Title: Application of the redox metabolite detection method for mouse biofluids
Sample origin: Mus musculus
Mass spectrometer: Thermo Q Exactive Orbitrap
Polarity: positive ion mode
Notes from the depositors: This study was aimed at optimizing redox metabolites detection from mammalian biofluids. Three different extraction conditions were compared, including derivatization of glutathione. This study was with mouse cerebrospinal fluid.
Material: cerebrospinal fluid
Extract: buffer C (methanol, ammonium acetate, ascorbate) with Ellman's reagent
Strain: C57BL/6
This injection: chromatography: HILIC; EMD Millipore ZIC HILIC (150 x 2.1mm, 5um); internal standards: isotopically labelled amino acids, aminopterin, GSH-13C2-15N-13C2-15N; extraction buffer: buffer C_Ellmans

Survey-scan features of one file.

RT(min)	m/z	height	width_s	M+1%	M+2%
2.37	74.096	1.6e7	9	-	-
2.37	135.101	2.1e6	9	8	-
2.37	251.084	3.7e5	12	15	11
2.37	344.227	3.5e5	11	16	-
2.37	152.128	2.0e5	11	-	-
2.37	249.134	1.9e5	11	-	-
2.37	89.060	1.8e5	14	-	-
2.37	117.091	1.5e5	18	-	-
2.37	73.065	1.4e5	12	-	-
2.40	325.970	1.9e5	6	-	-
2.42	74.096	1.9e7	12	-	-
2.42	254.094	8.4e5	18	16	34
2.42	167.081	8.1e5	11	-	-
2.42	300.201	4.2e5	7	-	-
2.42	222.031	3.2e5	8	-	-
2.42	283.174	3.0e5	6	-	-
2.42	328.232	2.1e5	9	-	-
2.45	192.159	3.6e6	7	9	-
2.45	535.022	1.1e6	7	22	7
2.45	238.083	7.9e5	7	9	-
2.45	325.102	3.7e5	9	15	-
2.45	223.052	3.4e5	16	-	-
2.45	299.032	3.0e5	7	-	-
2.45	563.053	2.4e5	6	-	-
2.47	239.066	1.4e7	6	10	-
2.47	284.206	5.8e5	7	-	-
2.47	149.071	5.4e5	6	-	-
2.47	283.029	4.1e5	10	12	-
2.47	195.076	4.1e5	6	-	-
2.47	284.196	3.4e5	17	17	-
2.47	256.175	3.0e5	9	-	-
2.47	211.045	2.0e5	10	-	-
2.55	240.078	1.6e7	16	13	32
2.55	195.057	7.7e5	13	11	28
2.55	242.093	5.4e5	16	12	34
2.55	205.041	2.5e5	16	-	-
2.55	211.180	1.5e5	93	-	-
2.57	195.123	1.7e6	15	9	-
2.57	240.180	3.2e5	13	-	-
2.57	177.046	2.8e5	15	14	30
2.57	237.105	2.3e5	35	-	-
2.57	151.031	1.3e5	13	-	-
2.62	383.995	2.2e5	13	-	-
2.65	74.096	1.7e7	16	-	-
2.65	221.110	1.1e7	18	13	5
2.65	114.091	9.6e5	164	-	-
2.65	135.101	6.0e5	58	-	-
2.65	427.959	2.8e5	15	15	8
2.65	284.123	2.3e5	12	-	-
2.70	181.026	1.4e5	12	-	-
2.72	169.097	3.3e5	12	-	-
2.75	407.269	2.0e5	172	-	-
2.80	125.071	2.2e5	21	-	-
2.82	74.096	1.5e7	21	-	-
2.82	386.977	1.7e5	15	-	-
2.85	268.960	7.2e5	30	8	-
2.85	251.123	2.4e5	15	-	-
2.85	514.931	1.6e5	22	24	-
2.85	256.073	1.4e5	28	-	-
2.87	151.096	1.3e6	13	7	-
2.87	170.045	4.2e5	16	9	-
2.87	168.123	3.2e5	13	-	-
2.87	188.055	2.5e5	18	-	-
3.05	144.982	9.7e5	18	5	47
3.05	417.020	2.7e5	19	17	-
3.05	415.042	1.5e5	19	19	60
3.07	166.097	7.7e5	16	9	-
3.12	102.055	9.1e5	13	5	-
3.15	253.191	4.7e5	18	21	-
3.17	74.096	1.2e7	21	-	-
3.17	155.081	6.1e5	18	8	-
3.17	498.879	1.5e5	18	-	-
3.20	123.055	2.5e6	13	6	-
3.20	505.981	8.6e5	21	19	17
3.22	472.915	1.4e5	21	-	-
3.27	153.066	9.5e5	15	7	-
3.27	144.982	3.9e5	18	-	-
3.27	154.050	2.1e5	15	-	-
3.30	477.949	2.8e6	33	17	17
3.30	482.905	4.2e5	31	-	-
3.30	910.848	2.1e5	19	-	-
3.39	474.008	1.5e7	21	18	12
3.39	878.876	1.3e6	15	36	33
3.39	502.040	2.8e5	21	-	-
3.39	900.857	2.4e5	13	44	30
3.39	532.014	1.4e5	22	-	-
3.39	178.122	1.3e5	97	-	-
3.42	74.096	8.8e6	6	-	-
3.42	467.910	2.3e5	24	-	-
3.47	121.039	7.2e5	9	-	-
3.47	468.903	2.5e5	24	20	-
3.49	466.907	1.4e6	21	-	-
3.49	428.950	1.4e5	31	-	-
3.52	450.932	6.6e6	21	16	13
3.52	873.920	5.3e5	18	37	40
3.54	410.940	6.8e5	31	17	15
3.54	139.050	6.1e5	25	8	-
3.57	445.977	6.2e7	31	18	12
3.57	74.096	5.9e6	7	-	-
3.57	239.175	9.8e5	21	16	-
